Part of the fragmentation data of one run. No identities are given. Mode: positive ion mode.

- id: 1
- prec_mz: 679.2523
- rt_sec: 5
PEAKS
365.1372   100.00 | 337.1053   52.20 | 366.1407   20.39 | 338.1084   11.18

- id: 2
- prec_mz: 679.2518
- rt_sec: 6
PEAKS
365.1377   100.00 | 337.1058   54.20 | 366.1399   21.84 | 338.1081   9.81

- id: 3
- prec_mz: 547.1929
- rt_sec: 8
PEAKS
337.1059   100.00 | 338.1099   20.83 | 233.0795   16.61

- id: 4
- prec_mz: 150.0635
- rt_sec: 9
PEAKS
105.0347   100.00 | 95.0483   37.16 | 77.0369   25.66 | 106.0446   6.31

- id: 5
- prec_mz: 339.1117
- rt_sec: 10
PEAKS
337.1055   100.00 | 105.0334   34.40 | 163.0763   23.21 | 149.0598   4.77

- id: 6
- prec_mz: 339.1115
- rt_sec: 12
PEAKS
337.1054   100.00 | 105.0330   38.96 | 163.0756   20.62 | 149.0612   7.44 | 215.0251   4.82 | 150.9844   4.12

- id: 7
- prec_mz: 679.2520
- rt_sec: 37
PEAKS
365.1366   100.00 | 337.1061   47.31 | 366.1404   21.48 | 338.1088   9.97

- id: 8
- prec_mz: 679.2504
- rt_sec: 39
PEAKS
365.1373   100.00 | 337.1064   52.05 | 366.1399   19.56 | 338.1095   10.65

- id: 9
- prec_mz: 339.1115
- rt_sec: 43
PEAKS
337.1057   100.00 | 163.0760   34.16 | 105.0332   33.81 | 149.0586   4.22

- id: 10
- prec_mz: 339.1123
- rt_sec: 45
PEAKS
337.1060   100.00 | 105.0336   34.74 | 163.0757   21.88 | 339.1145   4.29

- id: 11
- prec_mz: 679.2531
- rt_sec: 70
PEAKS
365.1380   100.00 | 337.1058   56.01 | 366.1397   22.80 | 338.1089   7.76

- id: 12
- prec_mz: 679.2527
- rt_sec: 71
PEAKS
365.1375   100.00 | 337.1058   52.98 | 366.1418   23.61 | 338.1081   8.56

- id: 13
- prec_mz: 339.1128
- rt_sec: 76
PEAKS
337.1072   100.00 | 105.0329   31.74 | 163.0755   26.54 | 215.0234   7.68 | 197.0168   4.77 | 106.0649   4.27

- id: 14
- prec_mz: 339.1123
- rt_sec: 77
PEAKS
337.1057   100.00 | 105.0330   47.09 | 163.0766   26.42 | 339.1128   5.43 | 134.0614   5.35 | 215.0288   5.13 | 197.0107   4.57 | 149.0606   4.13

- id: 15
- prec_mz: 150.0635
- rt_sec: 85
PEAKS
105.0347   100.00 | 95.0482   26.71 | 77.0378   22.42 | 106.0361   9.48

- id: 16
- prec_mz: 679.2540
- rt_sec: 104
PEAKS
365.1381   100.00 | 337.1064   52.49 | 366.1410   24.87 | 338.1105   10.87

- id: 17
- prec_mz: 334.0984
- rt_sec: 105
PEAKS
149.0601   100.00 | 105.0331   23.90 | 150.0634   10.65

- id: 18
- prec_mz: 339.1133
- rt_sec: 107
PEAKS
337.1068   100.00 | 105.0328   40.01 | 163.0757   26.03 | 339.1137   4.98

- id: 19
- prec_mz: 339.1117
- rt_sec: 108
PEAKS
337.1074   100.00 | 105.0332   34.40 | 163.0760   32.28 | 339.1117   4.15

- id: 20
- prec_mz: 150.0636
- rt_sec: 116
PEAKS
105.0348   100.00 | 95.0482   21.81 | 77.0380   19.59 | 106.0387   8.14

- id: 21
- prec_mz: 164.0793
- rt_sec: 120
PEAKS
105.0342   100.00 | 95.0479   29.66 | 77.0379   27.88 | 84.9583   13.18 | 106.0373   9.31 | 119.0031   4.94

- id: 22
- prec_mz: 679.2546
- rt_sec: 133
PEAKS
365.1384   100.00 | 337.1068   57.03 | 366.1423   22.09 | 338.1115   9.66

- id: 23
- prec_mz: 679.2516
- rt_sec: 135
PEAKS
365.1381   100.00 | 337.1064   55.13 | 366.1406   23.25 | 338.1117   10.26 | 367.1437   4.40

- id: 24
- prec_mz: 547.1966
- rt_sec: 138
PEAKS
337.1066   100.00 | 338.1106   19.73 | 233.0798   14.37

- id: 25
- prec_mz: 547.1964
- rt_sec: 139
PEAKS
337.1061   100.00 | 338.1102   20.07 | 233.0798   14.06

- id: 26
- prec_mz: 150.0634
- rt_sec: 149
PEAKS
105.0349   100.00 | 95.0481   29.08 | 77.0374   15.21 | 106.0357   8.67

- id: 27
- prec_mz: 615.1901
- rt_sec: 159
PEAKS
337.1075   100.00 | 338.1098   18.15 | 301.0754   12.43

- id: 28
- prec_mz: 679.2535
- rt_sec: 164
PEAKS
365.1383   100.00 | 337.1064   46.83 | 366.1411   21.25 | 338.1110   9.27

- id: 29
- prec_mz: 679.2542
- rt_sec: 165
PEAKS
365.1382   100.00 | 337.1069   52.25 | 366.1408   24.91 | 338.1096   11.74 | 367.1459   4.32

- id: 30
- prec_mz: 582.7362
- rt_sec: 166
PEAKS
582.7387   100.00 | 337.1081   18.84 | 267.1589   15.89 | 568.7482   5.66 | 569.2451   4.80 | 486.2917   4.44 | 365.1364   4.39 | 441.1822   4.39 | 337.0695   3.49 | 267.1254   3.44

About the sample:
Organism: Homo sapiens
Acquired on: maXis
Preparation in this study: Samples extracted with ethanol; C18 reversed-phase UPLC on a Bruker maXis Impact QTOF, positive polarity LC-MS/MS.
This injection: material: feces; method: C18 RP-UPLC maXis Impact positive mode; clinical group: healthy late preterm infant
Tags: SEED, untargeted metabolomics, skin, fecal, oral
